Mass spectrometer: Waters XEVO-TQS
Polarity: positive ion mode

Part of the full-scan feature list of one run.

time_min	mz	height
0.74	181.239	2.8e7
0.95	487.813	3.4e7
0.95	145.195	3.3e7
0.95	144.683	3.3e7
0.95	144.619	3.2e7
0.95	515.978	3.1e7
0.95	683.362	3.1e7
0.95	686.499	3.1e7
0.95	516.426	3.0e7
0.95	516.298	3.0e7
0.95	686.563	3.0e7
0.95	686.691	3.0e7
0.95	516.170	2.9e7
0.95	516.106	2.8e7
0.95	516.554	2.8e7
0.95	686.627	2.8e7
0.95	686.819	2.7e7
0.95	686.947	2.7e7
0.95	686.883	2.6e7
0.95	686.755	2.6e7
0.95	144.555	2.6e7
0.95	459.903	2.6e7
0.95	516.362	2.5e7
0.95	516.490	2.5e7
0.95	834.354	2.4e7
0.95	687.075	2.4e7
0.95	145.259	2.4e7
0.95	687.139	2.4e7
0.95	687.011	2.4e7
0.95	760.619	2.3e7
0.95	542.158	2.2e7
0.95	542.542	2.2e7
0.95	760.939	2.2e7
0.95	460.480	2.1e7
0.95	542.414	2.1e7
0.95	542.222	2.1e7
0.95	831.410	2.1e7
0.95	761.067	2.1e7
0.95	542.094	2.1e7
0.95	570.451	2.1e7
1.00	516.042	2.7e7
1.00	542.350	2.0e7
1.00	542.030	1.5e7
1.05	388.272	3.1e7
1.05	388.464	2.7e7
1.05	387.888	2.4e7
1.05	326.177	1.6e7
1.05	326.498	1.6e7
1.11	240.266	2.7e7
1.11	387.952	2.7e7
1.11	239.946	2.6e7
1.11	268.370	1.6e7
1.16	388.400	3.1e7
1.16	305.628	2.4e7
1.16	303.644	2.0e7
1.16	359.594	1.9e7
1.16	239.818	1.9e7
1.16	402.483	1.4e7
1.16	488.389	1.1e7
1.21	326.433	1.6e7
1.21	541.902	1.2e7
1.32	388.656	1.6e7
1.32	326.369	1.4e7
1.32	326.305	1.4e7
1.32	349.223	1.3e7
1.32	349.159	1.2e7
1.37	362.666	3.1e7
1.42	388.336	2.9e7
1.42	541.966	1.7e7
1.42	180.791	1.6e7
1.42	387.760	1.6e7
1.42	181.239	1.5e7
1.42	488.325	1.3e7
1.48	388.208	3.0e7
1.48	388.144	2.9e7
1.48	388.592	2.2e7
1.48	516.682	1.6e7
1.48	542.606	1.3e7
1.53	240.138	2.6e7
1.53	240.394	2.5e7
1.53	240.586	1.5e7
1.53	570.067	1.5e7
1.53	334.820	1.3e7
1.53	325.985	1.3e7
1.58	240.458	2.5e7
1.58	570.259	1.6e7
1.58	402.163	1.6e7
1.58	570.131	1.5e7
1.63	240.522	1.9e7
1.63	268.498	1.5e7
1.63	349.287	1.4e7
1.63	349.095	1.4e7
1.69	570.771	1.4e7
1.69	326.561	1.3e7
1.74	388.016	2.8e7
1.74	268.434	1.5e7
1.74	516.746	1.2e7
1.79	570.643	1.6e7
1.85	240.202	2.7e7
1.85	570.323	1.7e7
1.85	362.794	1.3e7
2.06	686.755	1.7e7
2.06	834.738	1.7e7
2.06	686.627	1.6e7
2.06	761.835	1.4e7
2.06	761.579	1.3e7
2.06	687.139	1.3e7
2.06	687.331	1.1e7
2.11	757.355	2.9e7
2.11	760.619	2.6e7
2.11	761.067	2.3e7
2.11	761.387	1.8e7
2.11	761.323	1.7e7
2.11	835.058	1.6e7
2.11	761.451	1.6e7
2.11	687.203	1.5e7
2.11	757.291	1.5e7
2.11	761.963	1.3e7
2.11	761.515	1.3e7
2.11	761.707	1.3e7
2.11	762.091	1.2e7
2.16	834.994	1.5e7
2.43	834.866	2.0e7
2.43	835.314	1.4e7
2.43	835.250	1.4e7
2.43	762.219	1.4e7
2.43	761.899	1.3e7
2.43	305.692	1.3e7
2.48	570.451	1.4e7
2.48	687.011	1.4e7
2.48	835.186	1.3e7
2.48	402.483	1.1e7
2.53	570.387	1.5e7
2.53	570.579	1.5e7
2.53	541.902	1.2e7
2.53	267.922	1.2e7
2.58	388.720	1.1e7
2.64	570.259	1.5e7
2.64	570.067	1.3e7
2.64	570.003	1.1e7
2.69	460.480	1.6e7
2.69	371.052	1.2e7
2.69	349.223	1.2e7
2.74	570.131	1.5e7
2.79	516.746	1.3e7
2.79	144.939	1.1e7
2.85	145.067	1.3e7
2.85	348.839	1.3e7
2.85	145.003	1.2e7
2.85	269.138	1.2e7
2.90	180.599	1.4e7
2.90	349.031	1.2e7
2.90	371.308	1.1e7
2.95	139.625	3.5e7
2.95	140.265	3.2e7
2.95	181.111	2.1e7
2.95	180.791	2.1e7
2.95	181.303	1.6e7
2.95	570.195	1.4e7
2.95	460.608	1.2e7
2.95	269.074	1.2e7
2.95	140.393	1.1e7
2.95	780.845	1.0e7
3.01	139.561	2.6e7
3.01	180.919	2.1e7
3.01	181.047	2.0e7
3.01	180.983	1.9e7
3.01	181.175	1.9e7
3.01	180.855	1.9e7
3.01	180.727	1.9e7
3.01	779.053	1.4e7
3.01	262.544	1.1e7
3.01	780.781	1.1e7
3.01	370.988	9.9e6
3.06	140.329	2.7e7
3.06	180.663	1.8e7
3.06	181.239	1.7e7
3.06	262.864	1.6e7
3.06	262.928	1.6e7
3.06	263.120	1.4e7
3.06	778.989	1.4e7
3.06	262.672	1.4e7
3.06	263.184	1.3e7
3.06	262.608	1.3e7
3.11	263.056	1.7e7
3.11	262.800	1.4e7
3.11	262.992	1.4e7
3.11	779.373	1.3e7
3.11	349.287	1.2e7
3.11	780.653	1.2e7
3.11	780.909	1.1e7
3.27	834.098	3.5e7
3.27	834.162	3.5e7
3.27	834.226	3.2e7
3.27	831.410	3.0e7
3.27	834.290	2.9e7
3.27	760.747	2.8e7
3.27	834.418	2.7e7
3.27	760.939	2.7e7
3.27	834.354	2.7e7
3.27	760.683	2.5e7
3.27	761.131	2.5e7
3.27	760.875	2.5e7
3.27	834.482	2.5e7
3.27	834.546	2.4e7
3.27	761.195	2.4e7
3.27	686.883	2.3e7
3.27	834.866	2.1e7
3.27	834.738	2.1e7
3.27	834.994	2.0e7
3.27	761.323	2.0e7
3.27	834.930	1.9e7
3.27	831.346	1.9e7
3.27	834.674	1.9e7
3.27	835.250	1.8e7
3.27	835.186	1.7e7
3.27	402.227	1.6e7
3.27	835.122	1.6e7
3.27	761.835	1.6e7
3.27	542.030	1.5e7
3.27	402.035	1.5e7
3.27	401.971	1.5e7
3.27	761.707	1.5e7
3.27	761.899	1.4e7
3.27	326.561	1.4e7
3.27	326.241	1.4e7
3.27	542.606	1.2e7
3.32	834.034	3.5e7
3.32	760.555	2.7e7
3.32	760.811	2.5e7
3.32	610.905	2.5e7
3.32	761.003	2.4e7
3.32	610.585	2.2e7
3.32	761.259	2.1e7
3.32	686.627	2.1e7
3.32	834.610	2.1e7
3.32	686.691	2.0e7
3.32	687.011	2.0e7
3.32	686.947	2.0e7
3.32	686.755	2.0e7
3.32	834.802	1.9e7
3.32	611.225	1.9e7
3.32	687.139	1.8e7
3.32	687.267	1.8e7
3.32	835.058	1.7e7
3.32	536.013	1.6e7
3.32	761.515	1.6e7
3.32	687.203	1.6e7
3.32	761.451	1.5e7
3.32	402.355	1.4e7
3.32	757.291	1.4e7
3.32	535.629	1.4e7
3.32	687.331	1.3e7
3.32	387.760	1.2e7
3.32	762.155	1.2e7
3.37	609.625	3.5e7
3.37	610.265	3.4e7
3.37	610.329	3.0e7
3.37	609.497	2.7e7
3.37	610.393	2.7e7
3.37	611.033	2.5e7
3.37	611.097	2.5e7
3.37	610.521	2.5e7
3.37	610.777	2.5e7
3.37	610.713	2.4e7
3.37	610.969	2.4e7
3.37	610.649	2.4e7
3.37	610.457	2.4e7
3.37	610.841	2.2e7
3.37	611.993	2.1e7
3.37	611.865	2.1e7
3.37	611.161	2.1e7
3.37	611.929	2.0e7
3.37	612.057	1.9e7
3.37	609.433	1.9e7
3.37	687.075	1.9e7
3.37	612.121	1.9e7
3.37	611.737	1.9e7
3.37	612.185	1.9e7
3.37	611.801	1.8e7
3.37	611.673	1.8e7
3.37	761.387	1.8e7
3.37	611.609	1.8e7
3.37	611.417	1.8e7
3.37	611.545	1.8e7
3.37	611.353	1.7e7
3.37	612.249	1.7e7
3.37	536.077	1.6e7
3.37	535.821	1.5e7
3.37	612.313	1.5e7
3.37	535.757	1.5e7
3.37	687.395	1.3e7
3.37	349.095	1.3e7
3.37	487.941	1.1e7
3.43	686.563	2.3e7
3.43	611.289	2.0e7
3.43	535.949	1.7e7
3.43	761.963	1.5e7
3.43	761.579	1.3e7
3.43	536.269	1.2e7
3.48	611.481	1.8e7
3.48	762.091	1.2e7
3.59	305.692	1.3e7
3.74	267.730	1.7e7
3.74	269.970	1.6e7
3.74	128.677	1.5e7
3.74	798.831	1.1e7
3.74	348.903	1.0e7
3.80	129.061	1.8e7
3.80	128.997	1.8e7
3.80	128.933	1.7e7
3.80	129.125	1.7e7
3.80	128.805	1.6e7
3.80	128.741	1.6e7
3.80	129.189	1.5e7
3.80	270.162	1.4e7
3.80	798.895	1.1e7
3.85	269.010	2.0e7
3.85	268.754	1.8e7
3.85	268.882	1.8e7
3.85	128.869	1.6e7
3.85	270.034	1.4e7
3.85	269.266	1.3e7
3.85	798.767	9.5e6
3.90	267.794	1.8e7
3.90	269.074	1.7e7
3.90	268.562	1.7e7
3.90	268.626	1.6e7
3.90	269.202	1.6e7
3.90	268.690	1.5e7
3.90	269.842	1.5e7
3.90	269.522	1.5e7
3.90	269.778	1.4e7
3.90	344.998	1.2e7
3.90	344.806	1.1e7
3.95	262.736	2.2e7
3.95	262.864	2.0e7
3.95	262.928	2.0e7
3.95	262.672	1.9e7
3.95	263.120	1.8e7
3.95	262.800	1.8e7
3.95	262.992	1.7e7
3.95	269.138	1.6e7
3.95	180.535	1.5e7
3.95	344.678	1.5e7
3.95	344.934	1.3e7
3.95	402.355	1.1e7
4.01	144.811	1.9e7
4.01	144.939	1.9e7
4.01	145.003	1.8e7
4.01	144.555	1.2e7
4.06	178.550	1.5e7
4.06	570.579	1.4e7
4.06	570.643	1.4e7
4.11	144.747	1.8e7
4.11	145.067	1.8e7
4.11	144.875	1.8e7
4.11	145.131	1.7e7
4.11	144.683	1.6e7
4.11	144.619	1.5e7
4.11	686.819	1.1e7
4.11	687.011	1.1e7
4.11	686.883	9.5e6
4.17	145.195	1.3e7
4.22	180.983	3.2e7
4.22	180.919	3.2e7
4.22	181.047	3.1e7
4.22	180.791	3.1e7
4.22	180.855	2.9e7
4.22	181.175	2.9e7
4.22	139.561	2.8e7
4.22	181.239	2.8e7
4.22	181.111	2.7e7
4.22	181.303	2.3e7
4.22	180.727	2.3e7
4.22	180.599	2.1e7
4.22	263.184	1.5e7
4.22	179.318	1.4e7
4.22	181.367	1.2e7
4.22	124.003	1.1e7
4.27	267.986	3.1e7
4.27	267.794	3.0e7
4.27	267.922	2.9e7
4.27	268.050	2.8e7
4.27	180.663	2.6e7
4.27	268.178	2.3e7
4.27	267.602	2.0e7
4.27	267.666	1.9e7
4.27	263.056	1.5e7
4.27	358.505	1.2e7
4.27	358.441	1.2e7
4.27	358.569	1.2e7
4.27	359.082	1.1e7
4.27	358.825	1.1e7
4.27	356.841	9.2e6
4.32	267.730	1.9e7
4.32	358.761	1.3e7
4.32	358.890	1.2e7
4.32	267.474	1.2e7
4.32	123.939	1.1e7
